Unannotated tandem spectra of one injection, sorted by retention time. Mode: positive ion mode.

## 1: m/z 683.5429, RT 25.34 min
strong (>30%): 427.279 429.197 647.594 665.523 666.388
medium (5-30%): 312.233 355.182 546.560 547.340 607.563 609.662 620.480 623.646 653.505

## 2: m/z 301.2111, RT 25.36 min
strong (>30%): 283.325
medium (5-30%): 122.989 149.128 169.142 191.195 203.255 217.218 219.210 227.269 245.177 256.309 257.098 271.322 273.265

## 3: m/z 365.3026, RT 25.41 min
strong (>30%): 347.406
medium (5-30%): 97.073 109.141 123.067 165.187 205.141 253.218 263.320 305.248 309.317 329.347 337.386 346.769 348.344

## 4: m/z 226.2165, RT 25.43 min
strong (>30%): 166.109 167.200 208.123 209.202
medium (5-30%): 123.117 136.163 140.142 150.187 168.024 180.193 184.122 192.243 193.160 198.123

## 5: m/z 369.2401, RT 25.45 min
strong (>30%): 281.031 299.128 313.232 351.375
medium (5-30%): 147.179 243.207 285.223 295.278 307.310 309.328 311.278 333.311 341.318 352.318

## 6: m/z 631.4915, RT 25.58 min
strong (>30%): 301.211 487.279 546.352
medium (5-30%): 104.107 353.266
weak (<5%): 111.004 119.878 123.151 126.930 267.102 288.000 288.711 320.306

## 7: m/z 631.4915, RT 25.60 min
strong (>30%): 301.176 353.255 546.407
medium (5-30%): 375.287 547.398 613.574 614.556
weak (<5%): 408.464 519.481 557.612 572.542 573.511 575.573 623.009

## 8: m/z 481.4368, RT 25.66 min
strong (>30%): 463.402 464.407
medium (5-30%): 197.114 283.250 295.300 309.276 393.403 407.406 421.479 425.378 435.439 436.341 445.488 446.421

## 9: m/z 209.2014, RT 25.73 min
strong (>30%): 191.133
medium (5-30%): 109.092 139.082 149.087 151.126 153.110 163.132 168.138 182.152 192.096
weak (<5%): 97.099 134.908 167.183 173.062

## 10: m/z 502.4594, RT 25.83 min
strong (>30%): 363.387 390.394
medium (5-30%): 140.069 391.425 484.472 485.459
weak (<5%): 251.227 364.434 377.370 417.293 439.382 442.456 443.377 457.388

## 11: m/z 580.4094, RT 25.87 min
strong (>30%): 301.169 496.386
medium (5-30%): 302.182 497.354 524.352
weak (<5%): 376.169 440.300 478.320 523.703 525.233 562.457

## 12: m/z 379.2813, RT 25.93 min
strong (>30%): 319.203 334.388 361.360
medium (5-30%): 257.250 320.260 321.292 323.328 343.299 349.289 362.314
weak (<5%): 177.180 263.145 304.338 305.290

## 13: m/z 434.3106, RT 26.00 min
strong (>30%): 178.031 323.005 389.375 416.428 417.464
medium (5-30%): 161.996 370.459 371.275 376.352 377.356 388.693 398.444 399.304 415.428

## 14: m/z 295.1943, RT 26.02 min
strong (>30%): 207.029 225.101 277.255
medium (5-30%): 97.118 111.125 125.111 137.080 151.071 221.280 227.229 235.215 238.953 249.229 259.254

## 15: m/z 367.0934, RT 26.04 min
strong (>30%): 123.009 309.014 340.203 349.326
medium (5-30%): 95.061 109.109 137.064 151.114 165.156 265.285 307.263 311.287 331.312 348.328

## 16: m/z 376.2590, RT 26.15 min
strong (>30%): 358.318 361.337
medium (5-30%): 173.061 209.149 232.171 253.146 259.280 292.267 293.188 302.296 306.325 317.135 331.149 359.323

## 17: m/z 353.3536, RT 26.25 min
strong (>30%): 335.349
medium (5-30%): 109.114 123.075 137.137 151.159 165.083 167.127 191.138 193.240 233.213 293.321 295.239 307.323 308.313

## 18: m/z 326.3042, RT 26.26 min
strong (>30%): 267.268 298.310 326.307
medium (5-30%): 95.085 97.101 109.101 111.117 123.117 164.920 249.258 266.990 308.295
weak (<5%): 165.165 224.980

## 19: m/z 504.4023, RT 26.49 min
strong (>30%): 321.350 392.431 443.385 459.410 461.069 476.507 486.313 487.449
medium (5-30%): 138.045 364.359 391.464 414.674 444.452 448.283

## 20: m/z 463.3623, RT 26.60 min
strong (>30%): 445.435 446.369
medium (5-30%): 376.370 387.444 403.279 405.399 407.349 418.285
weak (<5%): 140.074 241.214 361.307 379.386 406.353 427.423

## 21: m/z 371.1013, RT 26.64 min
strong (>30%): 355.116
medium (5-30%): 259.236 315.364 352.424 353.399
weak (<5%): 129.063 147.026 189.126 217.258 283.253 287.267 309.363 329.318 342.411

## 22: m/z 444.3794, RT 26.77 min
strong (>30%): 325.404 399.312 426.447 427.285 429.168
medium (5-30%): 324.398 359.060 381.321 384.156 385.991 389.288 398.157 402.190 428.149

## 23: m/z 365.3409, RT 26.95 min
strong (>30%): 347.371
medium (5-30%): 123.024 151.151 163.122 165.083 179.065 191.224 233.203 253.220 305.322 309.267 319.279 348.299
weak (<5%): 263.304

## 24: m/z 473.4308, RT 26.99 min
strong (>30%): 417.291 455.411
medium (5-30%): 198.223 244.206 277.343 311.302 375.447 388.064 392.485 409.882 413.390 415.215 428.443 456.497

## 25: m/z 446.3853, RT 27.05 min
strong (>30%): 401.329 428.326 429.367 430.158
medium (5-30%): 109.127 308.176 317.120 327.328 361.086 373.312 390.362 405.412 410.423 411.371

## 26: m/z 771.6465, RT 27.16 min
strong (>30%): 754.648
medium (5-30%): 386.194 673.405 689.420 711.590 712.651
weak (<5%): 239.178 313.379 467.200 555.429 677.251 687.576 714.448 753.289

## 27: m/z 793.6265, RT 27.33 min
strong (>30%): 487.453 607.807 608.667 658.497 708.079 734.309 735.625 749.460 767.041 776.266
medium (5-30%): 659.793 677.649 682.618 767.997

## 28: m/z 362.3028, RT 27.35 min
strong (>30%): 305.079 306.191 344.293 345.326
medium (5-30%): 123.095 164.041 180.095 222.191 270.237 277.957 290.263 326.303 327.165 346.402

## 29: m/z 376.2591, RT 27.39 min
strong (>30%): 358.354
medium (5-30%): 209.158 235.246 250.230 264.185 291.153 292.359 293.224 302.217 320.271 334.344 340.355 348.404 359.359

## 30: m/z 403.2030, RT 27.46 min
strong (>30%): 347.171
medium (5-30%): 283.267 329.209 348.147 385.269
weak (<5%): 253.137 273.131 284.297 287.348 291.087 300.326 343.365 357.384 386.341

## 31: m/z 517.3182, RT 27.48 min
strong (>30%): 321.231 323.217 499.484
medium (5-30%): 117.070 432.345 439.164 443.467 454.429 457.551 459.462 461.525 481.931 485.786 500.412

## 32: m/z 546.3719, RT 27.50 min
strong (>30%): 487.333 529.452
medium (5-30%): 346.154 461.300 486.446 488.418 489.320 501.576 510.460 528.409
weak (<5%): 357.049 415.419 443.950 490.255

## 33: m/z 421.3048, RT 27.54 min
strong (>30%): 376.314
medium (5-30%): 403.430
weak (<5%): 155.034 193.047 209.111 293.286 295.280 299.327 345.385 347.396 364.383 365.365

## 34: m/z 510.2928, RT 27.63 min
strong (>30%): 449.326
medium (5-30%): 167.994 384.291 426.437 450.288 492.503
weak (<5%): 425.494 447.520 467.200 491.531 493.540

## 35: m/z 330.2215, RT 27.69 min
strong (>30%): 270.297 312.370
medium (5-30%): 130.117 201.017 217.054 234.273 243.264 244.980 253.113 255.017 287.329 288.941 313.264
weak (<5%): 254.052

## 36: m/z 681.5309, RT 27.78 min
strong (>30%): 510.368 594.425
medium (5-30%): 306.182 376.260 440.890 681.535
weak (<5%): 182.851 218.035 248.061 343.173 359.258 469.530 618.325 649.139

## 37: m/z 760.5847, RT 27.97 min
strong (>30%): 183.968
medium (5-30%): 505.150 575.588 742.293 743.535
weak (<5%): 299.186 525.510 543.340 606.680 632.994 658.813 673.546 675.269 700.279

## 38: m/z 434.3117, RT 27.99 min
strong (>30%): 323.051 416.441
medium (5-30%): 109.113 121.069 123.092 321.176 322.111 325.096 374.189 375.342 377.374 378.341 389.476 417.438

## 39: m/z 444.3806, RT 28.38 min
strong (>30%): 388.370 426.476 427.445 429.209
medium (5-30%): 188.027 223.182 224.211 230.214 311.362 359.090 360.088 367.209 381.467 387.437

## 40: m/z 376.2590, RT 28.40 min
strong (>30%): 250.233 358.392
medium (5-30%): 109.131 236.256 237.177 264.267 293.320 302.334 317.352 318.324 320.366 335.347 349.083 360.262

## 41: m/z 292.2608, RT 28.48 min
strong (>30%): 257.239 274.256 275.145
medium (5-30%): 137.018 152.078 166.100 180.200 209.111 217.215 222.153 231.897 237.176 250.190 264.997

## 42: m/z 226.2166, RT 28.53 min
strong (>30%): 173.102 191.067 208.114 209.131
medium (5-30%): 166.087
weak (<5%): 86.118 107.103 147.116 149.114 155.132 163.162 167.150 180.181 198.230

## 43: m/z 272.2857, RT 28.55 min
strong (>30%): 255.205
medium (5-30%): 209.220 226.253 227.228 230.180 244.221 254.247
weak (<5%): 139.162 191.179 212.160 217.162 229.162 231.166 237.218

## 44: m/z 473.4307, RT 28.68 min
strong (>30%): 128.953 153.119 215.807 236.293 261.774 269.143 315.228 341.783 361.194 415.173 417.210 417.241 451.268

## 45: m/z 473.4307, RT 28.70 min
strong (>30%): 415.372 417.328 455.505 456.422
medium (5-30%): 237.075 315.290 389.218 400.436 413.499 416.357 427.471 428.413 437.263 443.417

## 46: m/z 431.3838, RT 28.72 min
strong (>30%): 228.165 229.146 244.150 245.166
medium (5-30%): 163.035 173.147 174.081 209.152 210.108 227.118 312.326 320.961 414.347 415.352

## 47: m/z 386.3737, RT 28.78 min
strong (>30%): 326.210 368.361 369.320
medium (5-30%): 201.181 217.138 218.231 286.284 300.296 301.208 302.138 312.356 330.228 342.371 344.264

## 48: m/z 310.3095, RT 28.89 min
strong (>30%): 310.308
medium (5-30%): 292.308
weak (<5%): 97.058 125.070 135.115 137.113 177.180 212.181 226.225 240.246 247.258 265.285 266.240 293.194

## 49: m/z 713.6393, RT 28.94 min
strong (>30%): 386.214 615.529 626.164 628.129 629.316 639.717 650.509 653.039 653.818 654.652 655.584 695.512 696.553 697.728

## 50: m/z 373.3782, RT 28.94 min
strong (>30%): 128.953 171.085 171.159 284.269 285.015 287.005 312.319 334.954 371.268

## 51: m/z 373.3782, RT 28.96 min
strong (>30%): 355.426 356.918
medium (5-30%): 191.129 233.166 284.254 285.164 313.251 314.979 316.177 317.258 328.395 329.307 346.377 357.964

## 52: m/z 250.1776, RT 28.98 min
strong (>30%): 132.093 133.115 232.170
medium (5-30%): 99.107 164.928 175.123 177.116 190.133 194.205 205.072 208.146 222.240 223.044 233.125

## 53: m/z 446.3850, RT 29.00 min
strong (>30%): 428.458 430.174
medium (5-30%): 205.174 226.250 382.826 385.714 390.342 401.447 410.800 411.726 418.975 431.220 437.744
weak (<5%): 391.331

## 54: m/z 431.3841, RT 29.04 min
strong (>30%): 98.984 311.294 312.298 431.390
medium (5-30%): 208.953 210.951 315.229 343.015 361.030
weak (<5%): 95.085 123.118 204.063 324.922 350.652

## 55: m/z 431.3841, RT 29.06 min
strong (>30%): 228.164 244.090
medium (5-30%): 163.093 173.045 181.228 193.137 198.199 209.112 226.168 227.166 311.366 318.891 320.997 413.341

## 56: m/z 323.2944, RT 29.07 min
strong (>30%): 95.085 109.101 113.060 123.080 123.117 127.075 137.096 137.132 151.148 155.107 165.164 277.288 305.283 323.292

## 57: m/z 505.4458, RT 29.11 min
strong (>30%): 393.353
medium (5-30%): 281.174 351.394
weak (<5%): 239.138 394.378 433.437 487.394 488.368 490.535

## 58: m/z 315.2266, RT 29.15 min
strong (>30%): 116.999 259.238
medium (5-30%): 151.127 163.128 189.112 193.190 203.084 217.205 231.192 241.208 254.260 268.308 269.169 298.272

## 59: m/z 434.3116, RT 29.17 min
strong (>30%): 323.025 376.360 416.429 417.381
medium (5-30%): 123.080 189.213 206.214 266.154 321.036 324.949 377.389 389.406 393.227 415.365

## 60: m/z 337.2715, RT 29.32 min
strong (>30%): 307.298
medium (5-30%): 151.115 277.228 291.364 320.254
weak (<5%): 111.099 123.075 179.139 191.198 193.246 221.252 253.219 281.267 294.156

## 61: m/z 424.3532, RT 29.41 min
strong (>30%): 377.396 406.473
medium (5-30%): 140.045 141.060 378.416 379.447 407.398
weak (<5%): 339.168 360.389 361.323 366.451 368.382 396.371 405.663

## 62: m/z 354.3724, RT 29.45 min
strong (>30%): 319.359 336.384 337.350
medium (5-30%): 103.133 267.078 285.045 294.350 298.346 309.385 318.385
weak (<5%): 175.128 281.293 299.244 323.400

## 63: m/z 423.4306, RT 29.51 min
strong (>30%): 140.087 377.395 405.433
medium (5-30%): 349.382 363.356 367.293 378.365 406.459
weak (<5%): 301.333 325.374 339.170 365.395 380.204 391.445

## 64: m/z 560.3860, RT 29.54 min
strong (>30%): 473.407 501.373 502.509 541.790 542.484 543.402
medium (5-30%): 475.160 497.360 500.523 504.279 514.353 516.438 517.240 525.217

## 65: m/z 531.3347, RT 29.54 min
strong (>30%): 475.260
medium (5-30%): 177.801 260.077 309.161 419.197 446.357 472.287
weak (<5%): 426.877

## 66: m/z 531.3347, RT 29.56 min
strong (>30%): 475.384
medium (5-30%): 446.330 486.442 513.456
weak (<5%): 387.981 454.948 457.406 472.427 473.480 495.427 496.477 497.506 514.422 522.493

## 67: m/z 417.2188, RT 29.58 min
strong (>30%): 361.200
medium (5-30%): 319.175 363.261 375.235 399.412
weak (<5%): 295.293 297.281 305.274 359.425 362.414 371.375 373.439 390.352

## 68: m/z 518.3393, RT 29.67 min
strong (>30%): 417.218 473.281
medium (5-30%): 361.156
weak (<5%): 117.069

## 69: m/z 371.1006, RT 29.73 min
strong (>30%): 355.021
medium (5-30%): 259.184 283.028 310.339 353.343
weak (<5%): 128.897 146.992 241.066 268.248 287.012 311.258 315.204 335.352 352.433

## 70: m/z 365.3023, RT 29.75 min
strong (>30%): 347.342
medium (5-30%): 97.058 111.056 123.126 137.035 263.264 277.278 291.285 295.355 305.376 307.294 319.366 329.376 348.371

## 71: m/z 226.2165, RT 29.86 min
strong (>30%): 86.123 166.208 167.171 208.149 209.131
medium (5-30%): 109.112 123.004 126.156 168.098 180.184 184.137 191.239 192.219 210.140

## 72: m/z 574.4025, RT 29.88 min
strong (>30%): 557.479
medium (5-30%): 487.117 490.187 501.523 513.358 514.327 515.470 516.680 518.706 529.552 530.742 555.812 556.529 558.539

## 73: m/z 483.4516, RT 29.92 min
strong (>30%): 399.351 465.470 466.478
medium (5-30%): 255.170 297.346 329.349 357.372 363.402 400.380 420.679 423.356 425.501 427.337 437.489

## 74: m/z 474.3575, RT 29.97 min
strong (>30%): 195.138 196.141
medium (5-30%): 363.162 419.225
weak (<5%): 109.101 139.075 149.132 151.148 152.151 167.143 332.194 362.160 418.221 458.337

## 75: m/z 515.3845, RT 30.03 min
strong (>30%): 459.408 497.400 498.417
medium (5-30%): 311.244 321.195 329.336 389.265 394.384 415.441 455.378 456.504 473.557 478.814 506.742

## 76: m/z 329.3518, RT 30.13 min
strong (>30%): 253.070 273.255 301.373 311.366
medium (5-30%): 175.065 203.120 217.262 251.007 274.227 312.325
weak (<5%): 189.242 209.139 245.157 269.332

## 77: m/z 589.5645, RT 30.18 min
strong (>30%): 306.275
medium (5-30%): 458.431 502.550 529.487 571.572 572.529
weak (<5%): 307.085 362.253 503.610 505.470 530.565 531.457 544.601 573.542

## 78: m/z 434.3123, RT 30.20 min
strong (>30%): 322.880 385.192 415.744 417.417
medium (5-30%): 191.134 237.123 248.261 321.192 324.949 349.081 350.191 389.463 398.250 425.312

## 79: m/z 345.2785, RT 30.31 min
strong (>30%): 201.117 327.311
medium (5-30%): 149.030 162.799 173.132 203.125 205.164 243.207 247.306 261.230 271.295
weak (<5%): 109.017 215.165 245.202

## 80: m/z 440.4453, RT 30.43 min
strong (>30%): 395.435 422.383 423.488
medium (5-30%): 355.238 380.272 381.320 382.317 384.315 385.250
weak (<5%): 219.131 356.117 397.299 404.449 410.774

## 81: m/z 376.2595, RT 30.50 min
strong (>30%): 358.407 359.362
medium (5-30%): 179.012 208.902 250.160 290.961 291.901 293.255 294.217 302.273 317.212 341.300 344.316 360.266

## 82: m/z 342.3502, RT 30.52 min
strong (>30%): 269.326 301.288 325.357
medium (5-30%): 231.114 239.268 243.198 255.243 259.236 283.316 287.311 300.152 307.306 312.977 326.345

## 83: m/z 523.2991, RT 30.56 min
strong (>30%): 325.237 401.271
medium (5-30%): 116.967 193.074 221.143 309.218
weak (<5%): 167.040 207.176 297.176 311.307 323.263 399.696 445.404 505.370

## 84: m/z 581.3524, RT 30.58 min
strong (>30%): 525.327 563.591 564.597
medium (5-30%): 349.117 497.353 507.396 521.389 523.580 535.505 536.351 537.350 545.562 547.601 550.380

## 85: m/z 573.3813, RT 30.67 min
strong (>30%): 461.424 488.199 513.337 517.413 528.523 555.461 556.437 564.864
medium (5-30%): 403.277 435.521 447.144 489.504 515.453 530.335

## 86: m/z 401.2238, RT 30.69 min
strong (>30%): 401.223
medium (5-30%): 312.298 345.161 346.164
weak (<5%): 283.262 289.098 290.102 311.294 313.302

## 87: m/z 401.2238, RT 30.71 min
strong (>30%): 311.372 312.344 345.200 346.264
medium (5-30%): 313.342 384.446 385.231
weak (<5%): 167.207 194.184 229.079 290.129 347.183 356.406 365.322

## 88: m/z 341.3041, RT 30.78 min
strong (>30%): 170.140 228.257 267.320 285.354
medium (5-30%): 81.059 95.076 109.126 111.112 123.029 137.080 153.141 154.200 155.149 187.242

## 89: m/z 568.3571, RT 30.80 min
strong (>30%): 524.447
medium (5-30%): 485.249 509.320 511.309 513.360 523.543 551.418 552.427
weak (<5%): 315.282 402.369 453.067 492.938 506.607 560.532

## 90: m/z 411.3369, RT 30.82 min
strong (>30%): 355.351 393.432
medium (5-30%): 149.190 181.155 253.174 267.277 281.288 309.353 327.066 375.439 379.230 382.369 394.364 403.228

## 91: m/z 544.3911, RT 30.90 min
strong (>30%): 457.311 459.204 484.367 488.366 526.521 527.475
medium (5-30%): 359.300 397.440 413.823 470.488 497.487 498.465 499.413 509.382

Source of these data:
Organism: Homo sapiens
Mass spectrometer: LTQ Orbitrap Velos
Preparation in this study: MPLEx chloroform/methanol extraction of cells; lipid (organic) phase dried and analysed by LC-MS/MS on an LTQ Orbitrap Velos, HSS T3 column, positive mode.
Material: primary lung fibroblasts
Treatment: mock infection (no virus)
Time: 0 h
Method: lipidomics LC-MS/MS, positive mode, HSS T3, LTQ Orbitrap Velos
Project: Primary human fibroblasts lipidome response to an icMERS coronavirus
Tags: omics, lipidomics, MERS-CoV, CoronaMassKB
